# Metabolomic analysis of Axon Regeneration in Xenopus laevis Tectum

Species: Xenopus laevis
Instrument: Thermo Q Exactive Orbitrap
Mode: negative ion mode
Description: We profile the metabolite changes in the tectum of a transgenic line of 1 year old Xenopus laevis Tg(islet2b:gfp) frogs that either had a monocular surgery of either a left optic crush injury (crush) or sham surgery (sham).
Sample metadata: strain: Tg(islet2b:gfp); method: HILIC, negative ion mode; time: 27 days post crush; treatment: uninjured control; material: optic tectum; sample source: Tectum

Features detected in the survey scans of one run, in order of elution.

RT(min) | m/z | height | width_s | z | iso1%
0.08 | 142.8957 | 1.0e4 | 4 | - | -
0.10 | 186.1030 | 1.3e4 | 4 | - | -
0.10 | 172.0825 | 2.9e3 | 10 | - | -
0.10 | 142.9281 | 2.2e3 | 7 | - | -
0.12 | 144.9226 | 3.6e4 | 6 | - | -
0.12 | 115.9196 | 9.0e3 | 7 | - | -
0.13 | 116.9275 | 4.4e4 | 6 | - | -
0.13 | 189.8575 | 3.1e4 | 4 | - | -
0.13 | 135.9700 | 1.7e4 | 5 | - | -
0.13 | 102.9556 | 1.4e4 | 8 | - | -
0.13 | 142.8957 | 1.4e4 | 5 | - | -
0.13 | 192.9284 | 8.6e3 | 6 | - | -
0.13 | 265.8512 | 8.0e3 | 5 | - | -
0.13 | 467.7160 | 7.8e3 | 4 | - | -
0.13 | 225.8972 | 6.1e3 | 7 | - | -
0.13 | 156.0559 | 6.0e3 | 4 | - | -
0.13 | 117.9276 | 5.6e3 | 6 | - | -
0.13 | 157.8622 | 5.6e3 | 6 | - | -
0.13 | 163.8966 | 5.5e3 | 7 | - | -
0.13 | 173.8284 | 5.0e3 | 6 | - | -
0.13 | 332.9224 | 4.9e3 | 5 | - | -
0.13 | 789.4385 | 4.7e3 | 4 | - | -
0.13 | 267.8483 | 4.4e3 | 15 | - | -
0.13 | 134.8937 | 3.7e3 | 7 | - | -
0.13 | 249.9423 | 3.5e3 | 19 | - | -
0.13 | 202.8021 | 3.4e3 | 5 | - | -
0.13 | 114.9330 | 3.2e3 | 9 | - | -
0.13 | 155.8649 | 2.7e3 | 13 | - | -
0.13 | 159.8780 | 2.3e3 | 9 | - | -
0.15 | 187.8605 | 4.9e4 | 5 | - | -
0.15 | 159.8686 | 8.1e3 | 8 | - | -
0.17 | 107.9927 | 2.0e4 | 9 | - | -
0.17 | 177.8648 | 1.7e4 | 9 | - | -
0.17 | 91.0045 | 1.5e4 | 12 | - | -
0.17 | 91.0079 | 2.4e3 | 8 | - | -
0.20 | 134.8628 | 8.7e3 | 5 | - | -
0.20 | 94.9239 | 4.6e3 | 16 | - | -
0.22 | 92.0060 | 3.0e4 | 5 | - | -
0.24 | 193.8151 | 5.4e4 | 9 | - | -
0.24 | 128.9585 | 5.1e4 | 3 | - | -
0.24 | 248.9606 | 4.9e4 | 4 | - | -
0.24 | 170.8702 | 4.0e4 | 13 | - | -
0.24 | 180.8991 | 4.0e4 | 8 | - | -
0.24 | 157.8715 | 3.9e4 | 4 | - | -
0.24 | 139.0010 | 3.7e4 | 14 | - | -
0.24 | 307.9610 | 2.9e4 | 12 | - | -
0.24 | 107.9927 | 2.4e4 | 8 | - | -
0.24 | 209.8335 | 2.4e4 | 19 | - | -
0.24 | 164.0041 | 2.2e4 | 8 | - | -
0.24 | 142.8957 | 2.0e4 | 9 | - | -
0.24 | 129.9748 | 2.0e4 | 10 | - | -
0.24 | 189.9311 | 1.9e4 | 10 | - | -
0.24 | 196.8109 | 1.9e4 | 7 | - | -
0.24 | 135.9700 | 1.8e4 | 7 | - | -
0.24 | 256.0497 | 1.8e4 | 4 | - | -
0.24 | 264.9348 | 1.7e4 | 10 | - | -
0.24 | 231.9316 | 1.7e4 | 12 | - | -
0.24 | 439.6846 | 1.6e4 | 14 | - | -
0.24 | 82.9529 | 1.6e4 | 10 | - | -
0.24 | 236.0870 | 1.4e4 | 18 | - | -
0.24 | 173.0844 | 1.4e4 | 9 | - | -
0.24 | 332.9222 | 1.3e4 | 4 | - | -
0.24 | 179.9022 | 1.1e4 | 10 | - | -
0.24 | 192.9284 | 1.1e4 | 7 | - | -
0.24 | 115.9196 | 9.7e3 | 10 | - | -
0.24 | 258.9161 | 8.0e3 | 6 | - | -
0.24 | 238.9317 | 7.8e3 | 10 | - | -
0.24 | 112.9824 | 7.7e3 | 13 | - | -
0.24 | 174.0941 | 7.4e3 | 6 | - | -
0.24 | 400.9098 | 6.7e3 | 14 | - | -
0.24 | 217.8653 | 6.6e3 | 6 | - | -
0.24 | 236.0959 | 6.4e3 | 17 | - | -
0.24 | 203.8440 | 6.1e3 | 20 | - | -
0.24 | 253.8270 | 5.7e3 | 15 | - | -
0.24 | 197.8894 | 5.2e3 | 4 | - | -
0.24 | 146.9651 | 5.0e3 | 12 | - | -
0.24 | 445.6757 | 4.7e3 | 14 | - | -
0.24 | 197.9628 | 4.6e3 | 7 | - | -
0.24 | 256.8221 | 4.4e3 | 6 | - | -
0.24 | 306.9669 | 4.3e3 | 12 | - | -
0.24 | 201.1223 | 4.1e3 | 6 | - | -
0.24 | 212.9207 | 3.6e3 | 12 | - | -
0.24 | 246.1249 | 3.5e3 | 15 | - | -
0.24 | 194.9239 | 3.5e3 | 17 | - | -
0.24 | 297.1534 | 3.3e3 | 6 | - | -
0.24 | 145.9409 | 3.2e3 | 13 | - | -
0.24 | 250.8843 | 3.0e3 | 6 | - | -
0.24 | 154.9228 | 3.0e3 | 15 | - | -
0.24 | 224.0772 | 2.9e3 | 17 | - | -
0.24 | 260.9165 | 2.9e3 | 9 | - | -
0.24 | 306.7727 | 2.8e3 | 6 | - | -
0.24 | 261.8134 | 2.8e3 | 17 | - | -
0.24 | 110.9327 | 2.7e3 | 6 | - | -
0.24 | 75.0075 | 2.3e3 | 12 | - | -
0.24 | 81.9770 | 2.2e3 | 32 | - | -
0.26 | 178.8149 | 1.7e4 | 6 | - | -
0.26 | 443.6787 | 1.3e4 | 13 | - | -
0.26 | 163.8387 | 1.1e4 | 6 | - | -
0.26 | 325.1848 | 1.0e4 | 7 | - | -
0.26 | 383.1576 | 9.2e3 | 18 | - | -
0.26 | 170.9436 | 8.9e3 | 10 | - | -
0.26 | 126.8800 | 8.0e3 | 6 | - | -
0.26 | 437.6878 | 7.9e3 | 12 | - | -
0.26 | 173.9256 | 6.4e3 | 8 | - | -
0.26 | 156.0559 | 6.2e3 | 5 | - | -
0.26 | 152.9246 | 6.2e3 | 10 | - | -
0.26 | 382.1639 | 6.2e3 | 13 | - | -
0.26 | 232.1091 | 6.2e3 | 9 | - | -
0.26 | 104.9527 | 6.0e3 | 12 | - | -
0.26 | 260.1407 | 5.9e3 | 16 | - | -
0.26 | 265.8512 | 5.8e3 | 10 | - | -
0.26 | 84.9500 | 5.6e3 | 12 | - | -
0.26 | 258.0467 | 5.3e3 | 10 | - | -
0.26 | 179.8633 | 5.2e3 | 10 | - | -
0.26 | 182.8995 | 4.9e3 | 12 | - | -
0.26 | 163.8462 | 4.8e3 | 9 | - | -
0.26 | 231.0710 | 4.8e3 | 20 | - | -
0.26 | 245.9474 | 4.6e3 | 13 | - | -
0.26 | 187.1066 | 4.5e3 | 10 | - | -
0.26 | 178.8798 | 4.3e3 | 16 | - | -
0.26 | 161.8491 | 4.2e3 | 10 | - | -
0.26 | 277.1309 | 4.2e3 | 6 | - | -
0.26 | 258.8193 | 3.9e3 | 19 | - | -
0.26 | 146.8910 | 3.8e3 | 14 | - | -
0.26 | 181.8993 | 3.7e3 | 9 | - | -
0.26 | 264.1357 | 3.2e3 | 10 | - | -
0.26 | 168.8748 | 3.1e3 | 18 | - | -
0.26 | 520.9107 | 3.0e3 | 20 | - | -
0.26 | 506.7084 | 2.8e3 | 13 | - | -
0.26 | 275.8801 | 2.7e3 | 9 | - | -
0.26 | 159.8593 | 2.6e3 | 12 | - | -
0.26 | 115.0026 | 2.4e3 | 19 | - | -
0.29 | 441.6817 | 1.9e4 | 18 | - | -
0.29 | 164.0041 | 1.6e4 | 4 | - | -
0.29 | 422.2306 | 1.2e4 | 10 | - | -
0.29 | 172.0833 | 1.0e4 | 9 | - | -
0.29 | 215.8683 | 9.2e3 | 18 | - | -
0.29 | 159.8444 | 8.0e3 | 12 | - | -
0.29 | 311.1691 | 7.1e3 | 10 | - | -
0.29 | 163.8967 | 7.0e3 | 6 | - | -
0.29 | 250.1117 | 6.6e3 | 17 | - | -
0.29 | 172.0841 | 6.2e3 | 9 | - | -
0.29 | 130.9567 | 4.7e3 | 7 | - | -
0.29 | 145.9227 | 4.6e3 | 9 | - | -
0.29 | 87.7158 | 4.5e3 | 4 | - | -
0.29 | 179.8400 | 4.5e3 | 9 | - | -
0.29 | 88.0028 | 4.1e3 | 8 | - | -
0.29 | 265.1483 | 3.8e3 | 5 | - | -
0.29 | 306.9196 | 3.6e3 | 10 | - | -
0.29 | 219.0904 | 3.4e3 | 13 | - | -
0.29 | 105.0182 | 3.2e3 | 20 | - | -
0.29 | 254.9058 | 3.2e3 | 9 | - | -
0.29 | 153.8678 | 2.9e3 | 8 | - | -
0.29 | 145.9489 | 2.8e3 | 10 | - | -
0.29 | 208.8377 | 2.3e3 | 10 | - | -
0.29 | 222.8111 | 2.3e3 | 12 | - | -
0.29 | 108.9008 | 2.2e3 | 9 | - | -
0.29 | 206.8399 | 2.1e3 | 8 | - | -
0.33 | 471.7101 | 3.3e3 | 15 | - | -
0.33 | 90.9941 | 2.2e3 | 8 | - | -
0.34 | 193.8151 | 5.1e4 | 6 | - | -
0.34 | 139.0010 | 4.2e4 | 4 | - | -
0.34 | 305.9635 | 3.4e4 | 10 | - | -
0.34 | 158.8459 | 3.3e4 | 5 | - | -
0.34 | 148.0065 | 2.9e4 | 12 | - | -
0.34 | 381.1605 | 2.7e4 | 19 | - | -
0.34 | 186.1031 | 2.7e4 | 14 | - | -
0.34 | 172.8672 | 2.6e4 | 18 | - | -
0.34 | 146.9378 | 2.6e4 | 4 | - | -
0.34 | 214.1347 | 2.6e4 | 12 | 1 | 19
0.34 | 259.8165 | 2.3e4 | 12 | - | -
0.34 | 135.9700 | 2.3e4 | 4 | - | -
0.34 | 316.9482 | 2.3e4 | 12 | - | -
0.34 | 200.1189 | 2.3e4 | 10 | - | -
0.34 | 164.0041 | 2.1e4 | 7 | - | -
0.34 | 159.8687 | 1.9e4 | 7 | - | -
0.34 | 196.9466 | 1.6e4 | 10 | - | -
0.34 | 182.8961 | 1.5e4 | 12 | - | -
0.34 | 161.8416 | 1.5e4 | 12 | - | -
0.34 | 235.9261 | 1.4e4 | 12 | - | -
0.34 | 384.9359 | 1.3e4 | 6 | - | -
0.34 | 105.9593 | 1.2e4 | 21 | - | -
0.34 | 309.9586 | 1.2e4 | 10 | - | -
0.34 | 191.8546 | 1.1e4 | 5 | - | -
0.34 | 102.9557 | 1.1e4 | 4 | - | -
0.34 | 138.0046 | 1.0e4 | 21 | - | -
0.34 | 176.8167 | 1.0e4 | 10 | - | -
0.34 | 203.7987 | 9.4e3 | 14 | - | -
0.34 | 391.1894 | 8.1e3 | 7 | - | -
0.34 | 214.8797 | 7.7e3 | 4 | - | -
0.34 | 186.0014 | 7.5e3 | 14 | - | -
0.34 | 185.8652 | 7.2e3 | 5 | - | -
0.34 | 248.8872 | 7.0e3 | 18 | - | -
0.34 | 222.0802 | 6.8e3 | 13 | - | -
0.34 | 328.1283 | 6.8e3 | 13 | - | -
0.34 | 206.0125 | 6.5e3 | 10 | - | -
0.34 | 469.7130 | 6.4e3 | 19 | - | -
0.34 | 326.8302 | 6.2e3 | 8 | - | -
0.34 | 119.9459 | 6.0e3 | 13 | - | -
0.34 | 452.9235 | 5.9e3 | 9 | - | -
0.34 | 188.9327 | 5.8e3 | 4 | - | -
0.34 | 118.9297 | 5.4e3 | 10 | - | -
0.34 | 148.9517 | 5.3e3 | 9 | - | -
0.34 | 241.7579 | 5.0e3 | 10 | - | -
0.34 | 468.8973 | 4.8e3 | 16 | - | -
0.34 | 280.9087 | 4.7e3 | 20 | - | -
0.34 | 226.8009 | 4.7e3 | 4 | - | -
0.34 | 207.9183 | 4.7e3 | 4 | - | -
0.34 | 190.0036 | 4.6e3 | 10 | - | -
0.34 | 181.8369 | 4.3e3 | 14 | - | -
0.34 | 117.0183 | 4.2e3 | 10 | - | -
0.34 | 174.8643 | 3.8e3 | 18 | - | -
0.34 | 209.0614 | 3.8e3 | 18 | - | -
0.34 | 221.9028 | 3.6e3 | 15 | - | -
0.34 | 186.9177 | 3.5e3 | 9 | - | -
0.34 | 318.7985 | 3.5e3 | 13 | - | -
0.34 | 408.1795 | 3.4e3 | 13 | - | -
0.34 | 177.8442 | 3.2e3 | 10 | - | -
0.34 | 194.1029 | 3.2e3 | 9 | - | -
0.34 | 249.9640 | 3.1e3 | 12 | - | -
0.34 | 191.9284 | 3.0e3 | 8 | - | -
0.34 | 178.9037 | 2.9e3 | 19 | - | -
0.34 | 141.8671 | 2.8e3 | 5 | - | -
0.34 | 180.8780 | 2.7e3 | 14 | - | -
0.34 | 309.0667 | 2.7e3 | 17 | - | -
0.34 | 384.1610 | 2.6e3 | 9 | - | -
0.36 | 789.4457 | 3.4e3 | 6 | - | -
0.36 | 308.7696 | 2.8e3 | 18 | - | -
0.38 | 187.8605 | 4.6e4 | 8 | 1 | 9
0.38 | 173.0844 | 6.7e3 | 5 | - | -
0.48 | 162.9816 | 3.7e4 | 7 | - | -
0.48 | 102.9556 | 9.9e3 | 5 | - | -
0.48 | 112.9819 | 5.2e3 | 8 | - | -
0.50 | 194.9882 | 1.2e4 | 27 | - | -
0.50 | 159.8686 | 9.8e3 | 6 | - | -
0.52 | 82.9707 | 4.6e4 | 14 | - | -
0.53 | 189.8575 | 3.5e4 | 3 | - | -
0.53 | 257.8193 | 3.5e4 | 4 | - | -
0.53 | 255.8222 | 3.4e4 | 5 | - | -
0.53 | 186.1031 | 2.0e4 | 8 | - | -
0.53 | 128.9586 | 1.8e4 | 6 | - | -
0.53 | 441.6816 | 1.2e4 | 5 | - | -
0.53 | 222.0801 | 6.1e3 | 6 | - | -
0.53 | 197.8025 | 5.3e3 | 6 | - | -
0.53 | 469.7129 | 4.2e3 | 16 | - | -
0.53 | 181.8600 | 3.0e3 | 6 | - | -
0.53 | 179.8397 | 2.3e3 | 7 | - | -
0.53 | 789.4766 | 2.1e3 | 7 | - | -
0.59 | 137.0082 | 2.3e4 | 9 | - | -
0.59 | 191.0000 | 1.7e4 | 9 | - | -
0.59 | 224.8033 | 9.7e3 | 9 | - | -
0.59 | 136.9089 | 8.3e3 | 13 | - | -
0.59 | 172.0834 | 7.0e3 | 6 | - | -
0.59 | 172.0909 | 6.1e3 | 12 | - | -
0.59 | 156.0558 | 5.9e3 | 7 | - | -
0.59 | 180.8130 | 3.9e3 | 6 | - | -
0.59 | 215.1381 | 3.7e3 | 14 | - | -
0.59 | 180.8778 | 3.6e3 | 5 | - | -
0.59 | 423.2076 | 2.8e3 | 19 | - | -
0.59 | 311.9559 | 2.3e3 | 16 | - | -
0.59 | 219.8451 | 2.1e3 | 6 | - | -
0.60 | 352.0729 | 2.6e4 | 6 | - | -
0.60 | 159.8686 | 2.0e4 | 6 | - | -
0.60 | 138.0046 | 1.7e4 | 12 | - | -
0.60 | 148.9517 | 1.5e4 | 4 | - | -
0.60 | 224.9826 | 1.4e4 | 4 | - | -
0.60 | 163.9850 | 3.9e3 | 5 | - | -
0.60 | 248.9733 | 3.4e3 | 5 | - | -
0.62 | 193.8151 | 4.9e4 | 6 | - | -
0.62 | 68.9945 | 2.6e4 | 7 | - | -
0.62 | 196.8109 | 1.9e4 | 10 | - | -
0.62 | 194.9882 | 1.7e4 | 14 | - | -
0.62 | 171.8314 | 1.4e4 | 19 | - | -
0.62 | 258.9849 | 1.2e4 | 34 | - | -
0.62 | 471.7100 | 3.1e3 | 14 | - | -
0.62 | 189.8915 | 2.3e3 | 10 | - | -
0.64 | 169.8328 | 2.2e4 | 37 | - | -
0.64 | 144.9909 | 2.1e4 | 19 | - | -
0.64 | 187.8938 | 7.4e3 | 17 | - | -
0.64 | 179.8633 | 6.6e3 | 23 | - | -
0.66 | 171.8299 | 5.3e3 | 17 | - | -
0.67 | 92.9269 | 3.6e3 | 13 | - | -
0.69 | 189.8576 | 5.2e4 | 5 | - | -
0.69 | 305.9636 | 5.1e4 | 5 | - | -
0.69 | 307.9611 | 4.2e4 | 5 | 1 | 13
0.69 | 180.8991 | 4.1e4 | 4 | - | -
0.69 | 142.8958 | 3.9e4 | 16 | - | -
0.69 | 180.9725 | 3.8e4 | 3 | - | -
0.69 | 167.8360 | 3.4e4 | 29 | - | -
0.69 | 164.0041 | 3.4e4 | 12 | - | -
0.69 | 107.9927 | 3.4e4 | 7 | - | -
0.69 | 170.8702 | 3.3e4 | 4 | - | -
0.69 | 128.9587 | 3.3e4 | 4 | - | -
0.69 | 177.8649 | 3.0e4 | 18 | - | -
0.69 | 381.1606 | 2.6e4 | 5 | - | -
0.69 | 148.0066 | 2.5e4 | 5 | - | -
0.69 | 105.9593 | 2.5e4 | 28 | - | -
0.69 | 158.8460 | 2.4e4 | 5 | - | -
0.69 | 200.1190 | 2.0e4 | 5 | - | -
0.69 | 248.9607 | 2.0e4 | 4 | - | -
0.69 | 102.9557 | 1.9e4 | 4 | - | -
0.69 | 135.9700 | 1.7e4 | 14 | - | -
0.69 | 189.9311 | 1.6e4 | 7 | - | -
0.69 | 82.9529 | 1.6e4 | 10 | - | -
0.69 | 144.8940 | 1.5e4 | 15 | - | -
0.69 | 176.8167 | 1.4e4 | 5 | - | -
0.69 | 166.8325 | 1.4e4 | 4 | - | -
0.69 | 161.8417 | 1.4e4 | 10 | - | -
0.69 | 231.9316 | 1.3e4 | 14 | - | -
0.69 | 146.9378 | 1.3e4 | 5 | - | -
0.69 | 259.8165 | 1.3e4 | 15 | - | -
0.69 | 196.9467 | 1.2e4 | 4 | - | -
0.69 | 256.0498 | 1.2e4 | 5 | 1 | 13
0.69 | 129.9749 | 1.1e4 | 5 | - | -
0.69 | 439.6847 | 1.1e4 | 10 | - | -
0.69 | 144.8928 | 1.1e4 | 14 | - | -
0.69 | 235.9261 | 1.0e4 | 5 | - | -
0.69 | 264.9348 | 9.8e3 | 5 | - | -
0.69 | 98.9057 | 9.5e3 | 27 | - | -
0.69 | 112.9823 | 9.4e3 | 6 | - | -
0.69 | 182.8962 | 9.3e3 | 5 | - | -
0.69 | 179.9022 | 9.2e3 | 4 | - | -
0.69 | 152.9246 | 8.5e3 | 8 | - | -
0.69 | 125.8981 | 8.3e3 | 5 | - | -
0.69 | 197.8026 | 8.3e3 | 8 | - | -
0.69 | 228.9940 | 7.6e3 | 10 | - | -
0.69 | 192.9285 | 7.6e3 | 9 | - | -
0.69 | 191.8547 | 6.5e3 | 14 | - | -
0.69 | 146.8910 | 6.3e3 | 15 | - | -
0.69 | 100.9038 | 6.0e3 | 5 | - | -
0.69 | 180.8779 | 5.4e3 | 5 | - | -
0.69 | 222.0802 | 5.4e3 | 8 | - | -
0.69 | 118.0136 | 5.4e3 | 10 | - | -
0.69 | 332.9224 | 5.0e3 | 16 | - | -
0.69 | 236.0960 | 5.0e3 | 16 | - | -
0.69 | 232.1091 | 4.8e3 | 10 | - | -
0.69 | 384.9359 | 4.6e3 | 6 | - | -
0.69 | 326.8304 | 4.5e3 | 10 | - | -
0.69 | 260.1408 | 4.5e3 | 31 | - | -
0.69 | 339.2005 | 4.5e3 | 5 | - | -
0.69 | 128.8771 | 4.2e3 | 5 | - | -
0.69 | 238.8582 | 4.1e3 | 4 | - | -
0.69 | 197.8894 | 4.0e3 | 8 | - | -
0.69 | 203.8440 | 3.5e3 | 10 | - | -
0.69 | 219.0904 | 3.4e3 | 6 | - | -
0.69 | 246.1249 | 3.3e3 | 24 | - | -
0.69 | 146.9075 | 3.2e3 | 7 | - | -
0.69 | 146.9651 | 3.2e3 | 6 | - | -
0.69 | 159.8860 | 3.1e3 | 18 | - | -
0.69 | 154.9228 | 3.1e3 | 9 | - | -
0.69 | 211.8306 | 2.9e3 | 6 | - | -
0.69 | 452.9235 | 2.8e3 | 3 | - | -
0.69 | 263.1153 | 2.8e3 | 9 | - | -
0.69 | 179.8409 | 2.7e3 | 10 | - | -
0.69 | 194.1030 | 2.6e3 | 5 | - | -
0.69 | 316.8015 | 2.4e3 | 14 | - | -
0.69 | 267.8483 | 2.3e3 | 13 | - | -
0.69 | 141.8672 | 2.3e3 | 12 | - | -
0.69 | 140.0044 | 2.2e3 | 14 | - | -
0.69 | 258.8192 | 2.1e3 | 14 | - | -
0.69 | 117.9277 | 2.1e3 | 8 | - | -
0.71 | 186.1032 | 2.8e4 | 5 | 1 | 11
0.71 | 123.9011 | 2.8e4 | 9 | - | -
0.71 | 68.9945 | 2.7e4 | 7 | - | -
0.71 | 214.1347 | 2.4e4 | 5 | - | -
0.71 | 159.8687 | 2.4e4 | 5 | - | -
0.71 | 178.8149 | 1.8e4 | 5 | - | -
0.71 | 391.1895 | 1.5e4 | 9 | - | -
0.71 | 173.0845 | 1.4e4 | 5 | - | -
0.71 | 179.8617 | 1.3e4 | 22 | - | -
0.71 | 125.8992 | 1.1e4 | 5 | - | -
0.71 | 178.8798 | 1.1e4 | 12 | - | -
0.71 | 383.1576 | 1.0e4 | 10 | - | -
0.71 | 316.9482 | 9.4e3 | 15 | - | -
0.71 | 181.8603 | 8.5e3 | 10 | - | -
0.71 | 210.8837 | 7.3e3 | 4 | - | -
0.71 | 234.7615 | 7.3e3 | 7 | - | -
0.71 | 250.1118 | 6.9e3 | 15 | - | -
0.71 | 345.1837 | 6.6e3 | 9 | - | -
0.71 | 259.0013 | 6.3e3 | 8 | - | -
0.71 | 169.8344 | 6.2e3 | 20 | - | -
0.71 | 108.9345 | 6.0e3 | 5 | - | -
0.71 | 213.9823 | 5.3e3 | 28 | - | -
0.71 | 214.8797 | 5.1e3 | 7 | - | -
0.71 | 173.8284 | 4.3e3 | 18 | - | -
0.71 | 188.9326 | 3.8e3 | 21 | - | -
0.71 | 124.9540 | 3.6e3 | 7 | - | -
0.71 | 127.8963 | 3.6e3 | 6 | - | -
0.71 | 249.0995 | 3.3e3 | 19 | - | -
0.71 | 200.8714 | 3.3e3 | 10 | - | -
0.71 | 264.1357 | 3.3e3 | 14 | - | -
0.71 | 165.9022 | 2.9e3 | 19 | - | -
0.71 | 231.8292 | 2.8e3 | 27 | - | -
0.71 | 113.0015 | 2.7e3 | 13 | - | -
0.71 | 121.9121 | 2.7e3 | 14 | - | -
0.71 | 236.0807 | 2.3e3 | 17 | - | -
0.71 | 438.2436 | 2.2e3 | 10 | - | -
0.71 | 130.9915 | 2.2e3 | 29 | - | -
0.76 | 352.0730 | 4.0e4 | 6 | 1 | 16
0.76 | 84.9894 | 1.4e4 | 9 | - | -
